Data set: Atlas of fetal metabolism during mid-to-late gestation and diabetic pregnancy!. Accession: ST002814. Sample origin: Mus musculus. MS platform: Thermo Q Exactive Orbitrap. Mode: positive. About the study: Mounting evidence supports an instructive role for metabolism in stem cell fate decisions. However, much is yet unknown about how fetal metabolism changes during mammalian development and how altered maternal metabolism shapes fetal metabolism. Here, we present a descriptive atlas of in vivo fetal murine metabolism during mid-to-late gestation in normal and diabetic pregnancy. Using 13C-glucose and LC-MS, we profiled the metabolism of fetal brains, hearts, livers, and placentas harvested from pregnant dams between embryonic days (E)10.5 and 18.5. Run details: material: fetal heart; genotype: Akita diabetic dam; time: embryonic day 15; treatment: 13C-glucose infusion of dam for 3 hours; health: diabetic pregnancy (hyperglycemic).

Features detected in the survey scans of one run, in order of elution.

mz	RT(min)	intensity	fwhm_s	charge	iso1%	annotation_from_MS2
156.1020	2.89	3.5e5	61	-	-
232.1543	2.95	5.2e5	54	1	12
158.0812	2.95	2.6e5	51	1	10
176.0918	3.00	1.3e6	32	1	9	C7H14NO4+
168.0656	3.00	5.0e5	29	1	8
174.1125	3.16	5.7e5	55	1	8
134.0813	3.21	1.3e6	32	1	5	C5H12NO3+
268.1038	3.48	1.4e6	39	1	11	C10H14N5O4+
162.0761	3.54	3.5e5	100	-	-
220.1178	3.59	1.2e7	49	1	10	pantothenic acid, C9H17NO5 [M+H]+
242.0998	3.59	1.2e6	45	1	10
239.1389	3.59	3.9e5	150	-	-
202.1074	3.59	2.4e5	52	1	11
136.0618	3.70	2.5e6	32	1	5
114.0665	3.81	1.8e6	16	1	4	C4H8N3O+
210.1337	3.81	1.1e6	36	1	8
218.1387	3.81	6.6e5	45	1	16
215.1390	3.86	4.2e5	23	1	10
166.0862	3.97	1.1e7	13	1	11	C9H12NO2+
158.1176	3.97	8.1e5	42	1	8	C8H16NO2+
164.0918	3.97	4.8e5	32	1	6
229.1546	4.02	1.3e6	42	1	11
241.1545	4.02	1.3e6	93	1	13	C12H21N2O3+
132.0656	4.02	4.6e5	52	1	7	C5H10NO3+
166.0728	4.02	2.6e5	39	1	9
120.0810	4.08	1.3e6	26	1	8	C8H10N+
150.0761	4.13	2.5e5	32	1	6
137.0809	4.24	2.0e6	26	1	5
265.1392	4.24	9.8e5	35	1	10
88.0763	4.24	7.5e5	19	1	5
154.1074	4.29	6.3e5	26	1	5
133.1053	4.40	1.1e6	13	-	-
137.0458	4.40	9.4e5	32	1	6
362.0856	4.40	2.8e5	35	1	14
144.1019	4.45	2.2e6	22	1	7
228.0977	4.45	3.7e5	32	1	11
262.1647	4.45	3.2e5	42	1	14
112.0509	4.45	2.9e5	48	1	5
121.0722	4.61	2.3e6	26	1	5
209.0920	4.61	5.9e5	26	1	11	Kynurenine, C10H12N2O3 [M+H]+
119.0898	4.61	2.8e5	10	-	-
204.0897	4.61	2.7e5	26	1	10
204.1229	4.66	3.4e7	35	1	11	C9H18NO4+
132.1020	4.72	1.8e7	42	1	0
133.1053	4.72	1.3e6	35	1	3
204.1540	4.72	3.0e5	26	1	11
86.0970	4.77	6.8e5	42	1	5
118.1003	4.77	3.5e5	13	1	7
127.0728	4.77	2.8e5	10	-	-
343.1894	4.77	2.5e5	51	1	15
118.0735	4.82	3.1e5	13	-	-
219.0974	4.82	2.8e5	35	1	15
118.0830	4.82	2.4e5	28	-	-
118.0865	4.88	3.8e7	32	1	0
119.0898	4.88	2.1e6	32	1	2
127.0728	4.88	5.2e5	22	-	-
248.1491	4.93	2.8e6	32	1	12	CAR 4:0;O, C11H21NO5 [M+H]+
104.0710	4.93	9.1e5	187	-	-	C4H10NO2+
118.0909	4.93	2.9e5	28	1	10
118.0721	4.98	3.9e5	19	1	6
150.0583	5.04	1.3e7	25	1	0	Methionine, C5H11NO2S [M+H]+
133.0318	5.04	9.4e5	25	1	5
151.0616	5.04	7.3e5	28	1	2
134.1176	5.09	2.3e6	32	1	7	Diisopropanolamine, C6H15NO2 [M+H]+
234.0770	5.09	1.0e6	197	1	8
188.0706	5.14	1.5e6	25	1	11
280.2633	5.14	7.8e5	28	1	19
283.2822	5.14	5.9e5	28	1	9
148.0604	5.14	5.3e5	28	1	6
227.0789	5.14	3.5e5	22	1	12
205.0971	5.19	4.5e6	28	1	12	C11H13N2O2+
138.0549	5.24	8.1e5	28	1	7
282.2789	5.30	3.1e6	28	-	-	C18H36NO+
416.1846	5.30	2.7e5	28	1	17
350.1029	5.35	4.4e5	13	1	13
315.1580	5.35	3.5e5	53	1	11
223.0340	5.40	1.6e6	31	1	6
104.0710	5.40	1.2e6	47	-	-
405.1418	5.40	7.7e5	16	1	17
201.0522	5.46	1.1e7	22	1	5
401.0968	5.46	1.5e6	19	1	11
423.0786	5.46	1.3e6	22	1	11
304.1152	5.46	1.1e6	19	1	10
214.0907	5.46	1.1e6	60	-	-
148.0967	5.46	9.7e5	25	1	6
434.1216	5.46	7.6e5	28	1	14
218.0786	5.46	6.0e5	22	1	6
244.0929	5.46	3.5e5	28	1	11
212.0949	5.51	2.2e7	79	-	-	C7H18NO4S+
194.0845	5.51	3.4e5	164	-	-
166.1073	5.51	2.6e5	25	1	8
318.1309	5.56	4.1e6	19	1	10
330.1308	5.56	1.6e6	15	1	12
192.0865	5.56	2.7e5	25	1	10
329.1735	5.61	4.5e5	19	1	10
118.0864	5.66	1.4e7	22	1	0
130.0863	5.66	6.0e6	25	1	8	C6H12NO2+
119.0897	5.66	7.5e5	25	1	2
341.1736	5.66	4.9e5	22	1	13
72.0815	5.66	4.7e5	22	1	5
